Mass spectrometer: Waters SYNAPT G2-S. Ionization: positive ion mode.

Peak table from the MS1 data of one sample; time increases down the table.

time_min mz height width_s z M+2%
2.71 350.893 3.5e2 13 - -
2.71 201.002 3.2e2 14 - -
2.74 205.919 5.1e2 13 - -
2.74 284.898 4.7e2 13 - -
2.74 356.940 4.7e2 23 - -
2.74 200.974 4.2e2 69 - -
2.74 378.893 3.9e2 9 - -
2.74 256.917 3.6e2 9 - -
2.74 454.848 3.2e2 15 - -
2.74 395.875 3.0e2 10 - -
2.74 212.933 2.6e2 7 - -
2.74 104.017 2.5e2 21 - -
2.74 572.792 2.3e2 12 - -
2.75 350.881 5.9e2 12 - -
2.75 234.910 5.7e2 9 - -
2.75 254.947 4.5e2 19 - -
2.75 576.812 4.4e2 15 - -
2.75 356.869 3.4e2 13 - -
2.75 190.972 3.2e2 13 - -
2.75 242.949 3.0e2 25 - -
2.75 429.859 2.7e2 7 - -
2.75 148.019 2.6e2 20 - -
2.75 100.932 2.4e2 11 - -
2.75 388.845 1.9e2 9 - -
2.77 474.822 3.8e2 11 - -
2.77 329.886 3.7e2 24 - -
2.77 454.898 3.6e2 33 - -
2.77 371.903 2.8e2 12 - -
2.77 568.827 2.7e2 10 - -
2.79 405.896 3.8e2 70 - -
2.79 345.932 3.4e2 5 - -
2.79 732.703 2.5e2 13 - -
2.79 406.893 2.4e2 9 - -
2.79 270.918 2.2e2 8 - -
2.79 265.973 2.1e2 14 - -
2.79 672.736 2.0e2 8 - -
2.80 306.914 5.6e2 36 - -
2.80 354.874 4.9e2 18 - -
2.80 364.886 3.6e2 25 - -
2.80 309.936 2.0e2 14 - -
2.82 213.167 5.8e2 18 - -
2.82 432.848 4.8e2 17 - -
2.82 281.968 3.5e2 92 - -
2.82 484.813 3.5e2 11 - -
2.82 317.935 3.4e2 19 - -
2.82 406.904 3.0e2 19 - -
2.82 393.875 3.0e2 13 - -
2.82 552.800 2.8e2 16 - -
2.82 146.030 2.7e2 24 - -
2.82 302.890 2.6e2 16 - -
2.82 142.966 2.2e2 7 - -
2.82 249.416 2.2e2 7 - -
2.82 432.874 1.9e2 9 - -
2.84 635.780 4.2e2 7 - -
2.84 251.913 3.9e2 21 - -
2.84 516.841 3.6e2 26 - -
2.84 219.429 3.4e2 10 - -
2.84 284.927 3.0e2 8 - -
2.84 413.866 2.6e2 6 - -
2.84 121.008 2.4e2 14 - -
2.84 252.959 2.2e2 9 - -
2.86 202.940 4.7e2 57 - -
2.86 356.885 4.5e2 18 - -
2.86 240.941 3.9e2 6 - -
2.86 272.887 3.1e2 16 - -
2.86 352.903 2.6e2 14 - -
2.86 388.916 2.3e2 14 - -
2.86 526.841 1.7e2 7 - -
2.87 208.916 4.6e2 10 - -
2.87 368.884 3.8e2 35 - -
2.87 379.901 3.4e2 6 - -
2.87 405.890 2.7e2 9 - -
2.87 212.930 2.5e2 9 - -
2.87 320.923 2.4e2 9 - -
2.87 176.983 2.1e2 4 - -
2.87 379.194 2.0e2 7 - -
2.89 439.873 4.6e2 22 - -
2.89 272.936 4.5e2 14 - -
2.89 488.834 4.1e2 13 - -
2.89 266.917 4.0e2 12 - -
2.89 514.875 3.9e2 8 - -
2.89 189.914 2.9e2 11 - -
2.89 294.922 2.9e2 17 - -
2.89 236.168 2.2e2 13 - -
2.89 194.117 2.2e2 17 - -
2.91 178.958 5.2e2 3 - -
2.91 304.917 5.0e2 15 - -
2.91 226.950 4.3e2 15 - -
2.91 247.946 4.2e2 14 - -
2.91 172.979 3.2e2 44 - -
2.91 410.892 3.1e2 32 - -
2.91 210.980 2.9e2 19 - -
2.91 374.866 2.7e2 24 - -
2.91 480.854 2.4e2 15 - -
2.91 228.942 1.6e2 8 - -
2.92 146.981 5.0e2 53 - -
2.92 404.876 4.3e2 13 - -
2.92 280.096 3.8e2 9 - -
2.92 240.926 3.7e2 46 - -
2.92 420.882 3.4e2 14 - -
2.92 512.830 3.3e2 8 - -
2.92 428.860 2.9e2 6 - -
2.92 177.955 2.4e2 16 - -
2.92 330.933 2.4e2 7 - -
2.94 268.960 5.9e2 15 - -
2.94 366.879 5.0e2 23 - -
2.94 394.890 3.9e2 14 - -
2.94 256.918 3.8e2 7 - -
2.94 424.851 3.5e2 12 - -
2.94 162.948 2.7e2 12 - -
2.94 464.839 2.2e2 8 - -
2.94 444.912 2.1e2 12 - -
2.96 310.921 4.8e2 18 - -
2.96 378.922 4.3e2 16 - -
2.96 353.848 4.0e2 15 - -
2.96 219.926 3.7e2 12 - -
2.96 167.479 3.3e2 14 - -
2.96 484.818 3.3e2 16 - -
2.96 352.912 2.8e2 7 - -
2.96 222.000 2.3e2 14 - -
2.96 492.823 2.2e2 8 - -
2.98 250.927 3.4e2 4 - -
2.98 213.956 3.2e2 23 - -
2.98 492.815 2.6e2 11 - -
2.98 314.914 2.6e2 22 - -
2.98 290.074 2.3e2 11 - -
2.98 382.881 2.1e2 9 - -
2.99 454.855 5.6e2 17 - -
2.99 280.912 4.8e2 9 - -
2.99 394.874 4.1e2 23 - -
2.99 432.866 3.4e2 12 - -
2.99 346.929 3.4e2 16 - -
2.99 324.877 2.9e2 7 - -
2.99 249.919 2.4e2 9 - -
3.01 252.945 5.8e2 26 - -
3.01 414.846 5.0e2 4 - -
3.01 406.918 2.7e2 20 - -
3.01 243.437 1.8e2 14 - -
3.03 439.862 5.5e2 13 - -
3.03 219.429 3.9e2 9 - -
3.03 552.790 3.8e2 17 - -
3.03 137.964 3.3e2 34 - -
3.03 514.877 2.7e2 29 - -
3.03 353.903 2.4e2 12 - -
3.03 124.956 2.3e2 16 - -
3.03 586.841 2.0e2 12 - -
3.04 498.833 5.3e2 52 - -
3.04 317.084 2.7e2 10 - -
3.04 221.941 2.5e2 10 - -
3.04 416.901 2.4e2 8 - -
3.07 228.937 5.4e2 6 - -
3.07 344.907 4.0e2 9 - -
3.07 387.897 3.1e2 34 - -
3.07 470.852 2.5e2 7 - -
3.07 198.985 2.4e2 9 - -
3.07 223.920 2.3e2 7 - -
3.07 402.912 2.2e2 11 - -
3.07 148.948 1.8e2 11 - -
3.09 361.886 4.2e2 14 - -
3.09 322.910 4.0e2 52 - -
3.09 577.811 3.3e2 85 - -
3.09 212.932 3.1e2 11 - -
3.09 360.860 2.8e2 10 - -
3.09 448.886 2.8e2 12 - -
3.09 568.828 2.3e2 14 - -
3.11 254.946 5.7e2 11 - -
3.11 500.844 4.0e2 35 - -
3.11 380.898 3.6e2 28 - -
3.11 236.939 2.4e2 10 - -
3.11 423.221 2.0e2 7 - -
3.11 302.890 2.0e2 11 - -
3.12 405.896 3.4e2 14 - -
3.12 121.008 3.3e2 14 - -
3.12 232.929 3.3e2 12 - -
3.12 272.886 3.2e2 18 - -
3.12 242.950 2.8e2 12 - -
3.12 171.993 2.4e2 23 - -
3.12 204.928 2.0e2 9 - -
3.12 400.895 1.9e2 9 - -
3.14 284.924 5.7e2 13 - -
3.14 279.904 3.2e2 10 - -
3.14 320.929 3.0e2 7 - -
3.14 185.115 2.6e2 6 - -
3.14 373.886 2.3e2 6 - -
3.14 355.929 2.2e2 9 - -
3.14 105.004 2.0e2 14 - -
3.16 416.856 4.2e2 19 - -
3.16 278.919 3.5e2 23 - -
3.16 255.935 3.3e2 8 - -
3.16 208.970 3.1e2 32 - -
3.16 182.985 2.8e2 12 - -
3.16 238.984 2.8e2 16 - -
3.16 246.947 2.4e2 6 - -
3.16 279.923 2.3e2 4 - -
3.16 572.791 1.8e2 9 - -
3.18 420.871 3.9e2 58 - -
3.18 329.928 3.9e2 14 - -
3.18 179.064 3.5e2 38 - -
3.18 176.484 3.5e2 15 - -
3.18 190.982 2.8e2 25 - -
